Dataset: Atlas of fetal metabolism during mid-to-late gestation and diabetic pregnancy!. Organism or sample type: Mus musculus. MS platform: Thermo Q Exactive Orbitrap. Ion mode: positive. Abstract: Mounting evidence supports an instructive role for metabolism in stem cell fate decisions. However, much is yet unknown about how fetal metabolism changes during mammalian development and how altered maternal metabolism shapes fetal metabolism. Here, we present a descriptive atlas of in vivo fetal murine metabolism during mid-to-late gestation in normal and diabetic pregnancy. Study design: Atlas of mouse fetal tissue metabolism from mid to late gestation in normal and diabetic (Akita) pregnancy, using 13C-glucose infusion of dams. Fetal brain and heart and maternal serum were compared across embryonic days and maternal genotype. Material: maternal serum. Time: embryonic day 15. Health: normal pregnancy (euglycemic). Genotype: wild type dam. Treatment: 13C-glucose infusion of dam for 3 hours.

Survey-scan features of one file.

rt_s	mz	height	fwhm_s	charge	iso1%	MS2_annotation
82	590.359	1.6e6	12	-	-
82	509.278	5.7e5	17	-	-
85	532.353	3.8e6	12	1	31	C31H51NO4P+
85	973.584	3.4e6	17	1	66
85	990.611	2.6e6	14	1	64
85	504.284	1.6e6	17	3	49
85	504.291	1.5e6	12	-	-
85	362.985	1.2e6	9	2	30
85	384.581	7.6e5	17	3	79
85	518.337	5.9e5	12	-	-
85	505.287	5.1e5	12	-	-
85	405.523	4.9e5	17	-	-
88	504.322	2.5e8	17	1	32
88	654.330	1.7e7	14	1	35
88	487.295	6.5e6	17	1	34
88	351.242	4.0e6	14	3	55
88	441.786	2.8e6	22	2	44
88	904.588	2.5e6	17	1	52
88	294.860	2.3e6	14	3	64
88	389.252	2.2e6	14	3	86
88	638.335	1.8e6	17	1	36
88	263.684	1.7e6	11	2	27
88	334.478	1.7e6	11	-	-
88	764.518	1.4e6	25	1	57
88	637.302	1.3e6	14	1	29
88	445.635	1.3e6	14	3	85
88	290.188	1.2e6	14	3	45
88	672.340	1.1e6	17	-	-
88	540.425	1.1e6	20	-	-
88	263.934	1.1e6	14	-	-
88	334.729	1.1e6	11	-	-
88	583.375	1.0e6	17	2	88
88	292.191	1.0e6	11	-	-
88	801.550	9.7e5	14	-	-
88	72.703	9.4e5	11	-	-
88	504.020	9.1e5	17	1	37
88	667.948	7.5e5	20	-	-
88	363.236	7.4e5	14	-	-
88	86.951	7.2e5	8	-	-
88	568.455	5.7e5	20	-	-
88	483.980	5.5e5	11	-	-
88	126.079	5.2e5	17	-	-
88	504.632	5.0e5	17	-	-
91	806.567	5.0e7	22	1	52	PC 38:6, C46H80NO8P [M+H]+
91	391.283	3.1e7	19	1	27
91	768.566	1.9e7	16	1	51
91	758.567	1.7e7	22	1	46	PC 34:2, C42H80NO8P [M+H]+
91	782.567	1.4e7	19	1	48
91	834.598	1.1e7	22	1	53	PC 40:6, C48H84NO8P [M+H]+
91	419.314	8.9e6	16	1	29
91	810.598	7.6e6	19	1	46	PC 38:4, C46H84NO8P [M+H]+
91	384.771	6.8e6	22	2	48
91	256.850	4.7e6	14	3	40
91	786.598	4.3e6	22	1	57
91	300.198	3.5e6	19	2	38
91	918.574	2.9e6	16	1	64
91	89.618	2.8e6	16	-	-
91	282.327	2.7e6	16	-	-
91	149.023	2.6e6	16	-	-
91	526.359	2.0e6	14	2	59
91	756.551	1.8e6	22	1	46
91	832.582	1.8e6	20	1	47
91	89.729	1.4e6	20	-	-
91	338.340	1.4e6	25	-	-
91	434.779	1.2e6	20	2	39
91	85.396	9.9e5	11	-	-
91	804.551	9.9e5	20	1	66
91	84.285	9.4e5	19	-	-
91	780.551	7.6e5	16	1	70
91	557.502	7.4e5	30	-	-
91	742.551	7.1e5	25	1	50
91	350.205	5.7e5	14	-	-
91	92.732	5.7e5	16	-	-
91	792.550	5.5e5	20	-	-
91	820.582	5.3e5	19	-	-
91	85.507	5.2e5	16	-	-
91	405.774	5.1e5	14	-	-
93	766.551	6.1e6	22	1	41
93	284.294	5.5e6	30	1	22
93	282.294	3.5e6	27	1	19
93	591.580	3.0e6	19	1	38
93	310.309	2.7e6	30	1	25
93	282.291	1.6e6	30	-	-
93	282.244	1.5e6	11	-	-
93	468.190	1.4e6	19	1	24
93	619.612	1.3e6	16	1	40
93	293.190	1.3e6	30	2	47
93	282.308	9.9e5	13	-	-
93	279.158	9.8e5	27	-	-
93	599.388	9.2e5	22	-	-
93	916.558	8.9e5	16	1	70
93	902.578	6.3e5	16	-	-
93	563.895	6.3e5	22	-	-
93	585.373	5.6e5	22	-	-
93	336.566	5.5e5	22	3	66
93	280.292	5.4e5	16	-	-
96	282.278	5.2e8	27	1	20
96	563.549	2.5e8	24	1	40
96	561.534	1.1e8	24	1	39
96	466.174	2.6e6	19	1	19
